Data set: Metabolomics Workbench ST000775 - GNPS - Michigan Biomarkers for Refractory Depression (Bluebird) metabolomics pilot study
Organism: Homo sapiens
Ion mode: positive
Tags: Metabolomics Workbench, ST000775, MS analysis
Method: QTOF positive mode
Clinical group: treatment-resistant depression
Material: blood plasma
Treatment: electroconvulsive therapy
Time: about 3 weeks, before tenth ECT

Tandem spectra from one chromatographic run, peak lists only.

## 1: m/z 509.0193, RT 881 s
195.0336 (7), 217.0212 (6), 262.9789 (11), 272.9731 (10), 315.0120 (10), 315.1112 (4), 339.0384 (8), 342.8979 (8), 344.9814 (17), 346.9686 (5), 379.0128 (8), 388.9276 (7), 390.9829 (7), 406.9529 (9), 421.0466 (7), 423.9525 (5), 448.8340 (6), 448.9270 (16), 448.9958 (100), 449.1139 (9), 467.0227 (6)

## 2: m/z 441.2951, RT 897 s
59.0637 (5), 182.9954 (3), 195.0336 (2), 201.0090 (2), 217.0161 (7), 232.9854 (1), 239.0038 (1), 243.0196 (3), 247.0867 (1), 259.0636 (3), 259.9388 (2), 260.9568 (2), 261.0278 (12), 279.0371 (2), 298.9565 (2), 299.0089 (1), 320.8726 (1), 320.9187 (2), 320.9681 (4), 321.0526 (4), 321.2136 (2), 337.0060 (2), 337.0292 (2), 339.0087 (2), 359.2339 (1), 364.1986 (4), 380.9306 (2), 380.9554 (8), 381.0133 (15), 381.0707 (3), 381.1876 (1), 381.2434 (1), 383.3086 (8), 396.9682 (1), 424.2593 (2), 441.2958 (100)

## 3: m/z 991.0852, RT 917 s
603.0291 (100), 797.0558 (84), 973.0749 (28)

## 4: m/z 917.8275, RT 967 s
59.0625 (6), 195.0379 (1), 681.5549 (1), 822.4781 (2), 840.4874 (2), 857.5263 (1), 917.8245 (100)

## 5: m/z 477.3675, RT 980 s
59.0628 (40), 116.9672 (3), 195.0354 (28), 217.0206 (24), 223.0269 (12), 232.9779 (8), 237.0854 (5), 254.8955 (4), 256.9605 (5), 259.0678 (13), 263.0916 (7), 269.0345 (4), 283.1251 (5), 283.2225 (5), 298.8853 (17), 313.0220 (4), 314.9877 (18), 316.8911 (3), 345.0910 (18), 356.9044 (11), 356.9325 (7), 356.9574 (15), 357.0043 (21), 372.9397 (17), 372.9682 (19), 374.9430 (5), 398.9529 (4), 398.9660 (9), 416.9755 (27), 417.0097 (10), 417.0540 (46), 417.0858 (11), 417.1634 (4), 460.2842 (25), 477.3696 (100)

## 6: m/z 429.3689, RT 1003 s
59.0629 (6), 116.9682 (12), 165.0923 (5), 193.0197 (6), 195.0358 (48), 235.0685 (11), 237.0844 (5), 268.9518 (5), 308.9564 (9), 308.9817 (5), 310.9946 (7), 329.0075 (11), 368.9797 (13), 371.0541 (100), 371.1595 (4), 383.3302 (47), 429.3653 (17)

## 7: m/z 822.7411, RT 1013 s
184.0752 (1), 523.4714 (12), 523.4975 (1), 535.4721 (1), 535.4950 (2), 537.4817 (1), 549.4871 (24), 551.5008 (18), 563.5037 (7), 577.5178 (12), 658.9807 (3), 659.0037 (2), 737.4334 (3), 745.6130 (1), 745.6360 (2), 759.4177 (2), 762.8066 (1), 787.5651 (1), 787.6650 (2), 805.6611 (2), 822.7454 (100)

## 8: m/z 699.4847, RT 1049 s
120.9669 (1), 429.2436 (1), 579.5324 (22), 601.5169 (24), 639.1632 (2), 699.4926 (100)

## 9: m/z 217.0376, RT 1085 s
54.9887 (6), 71.9528 (5), 97.9911 (4), 98.9758 (100), 111.0482 (4), 114.9191 (8), 157.0184 (28), 158.0120 (45), 174.9407 (7)

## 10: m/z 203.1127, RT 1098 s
82.9991 (79), 95.0760 (6), 96.0709 (8), 101.0091 (100), 102.9704 (4), 111.0041 (12), 119.0179 (5), 125.0229 (6), 125.0461 (5), 125.0713 (11), 143.0206 (37), 143.0347 (10), 143.0548 (77), 144.0011 (5), 161.0268 (7), 161.0604 (11), 161.0667 (13), 167.0775 (7), 185.0892 (8)

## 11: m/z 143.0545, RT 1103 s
56.0533 (11), 59.0619 (21), 79.0579 (8), 82.9986 (100), 83.9985 (14), 84.0490 (6), 84.0828 (29), 95.0624 (6), 101.0103 (66), 101.9493 (12), 108.0810 (5), 111.0054 (11), 125.0201 (19), 125.0550 (24), 125.0709 (7), 125.0881 (5), 125.1036 (17), 126.0906 (27), 143.0576 (15)

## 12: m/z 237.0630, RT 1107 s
88.9376 (5), 98.9761 (24), 114.9526 (4), 116.9682 (100), 134.9790 (9), 158.9964 (13), 159.0326 (7), 195.0362 (89)

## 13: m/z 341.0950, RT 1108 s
91.0572 (4), 98.9769 (8), 138.9584 (3), 151.0571 (3), 152.0602 (7), 154.9346 (4), 156.9289 (3), 158.9019 (5), 158.9969 (7), 160.9959 (7), 167.0859 (4), 171.0541 (4), 174.9736 (3), 194.9356 (3), 214.9570 (19), 220.9426 (9), 229.0371 (4), 232.9536 (3), 236.9796 (3), 238.9215 (3), 238.9608 (7), 240.9844 (7), 247.0503 (3), 254.9456 (3), 258.9106 (3), 258.9580 (12), 258.9901 (3), 260.9614 (5), 265.0577 (4), 280.9221 (3), 280.9819 (3), 296.8682 (3), 296.9590 (15), 296.9957 (3), 314.9518 (4), 341.0972 (100)

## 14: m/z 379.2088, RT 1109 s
154.9328 (10), 172.9426 (7), 196.9431 (13), 214.9538 (100), 232.9655 (7), 256.9649 (26), 256.9998 (13), 257.9726 (6), 258.9629 (36), 275.0115 (7), 276.9702 (6), 318.9996 (11)

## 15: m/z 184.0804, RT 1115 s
82.9987 (100), 101.0092 (67), 111.0045 (13), 119.0192 (6), 124.0248 (49), 126.0928 (6), 142.0366 (8), 143.0191 (13), 143.0553 (32), 184.0802 (6)

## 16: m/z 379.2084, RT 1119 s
154.9321 (9), 172.9438 (8), 196.9429 (13), 214.9536 (100), 232.9642 (8), 256.9668 (24), 256.9983 (13), 257.9670 (4), 258.9610 (37), 275.0090 (6), 276.9638 (5), 318.9960 (10)

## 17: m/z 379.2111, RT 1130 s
154.9318 (10), 172.9434 (7), 196.9432 (12), 214.9538 (100), 232.9638 (8), 256.9648 (21), 256.9994 (14), 257.9674 (5), 258.9619 (35), 275.0110 (7), 276.9648 (5), 319.0006 (11)

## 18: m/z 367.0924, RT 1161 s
59.0628 (69), 263.0185 (8), 280.0959 (4), 309.0406 (100), 340.0904 (7), 367.0932 (76)

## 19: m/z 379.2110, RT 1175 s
149.0227 (6), 154.9346 (12), 172.9464 (9), 196.9422 (12), 214.9537 (100), 232.9621 (7), 256.9669 (22), 257.0009 (12), 257.9710 (5), 258.9641 (33), 260.9601 (5), 275.0057 (6), 280.0935 (5), 318.9992 (6)
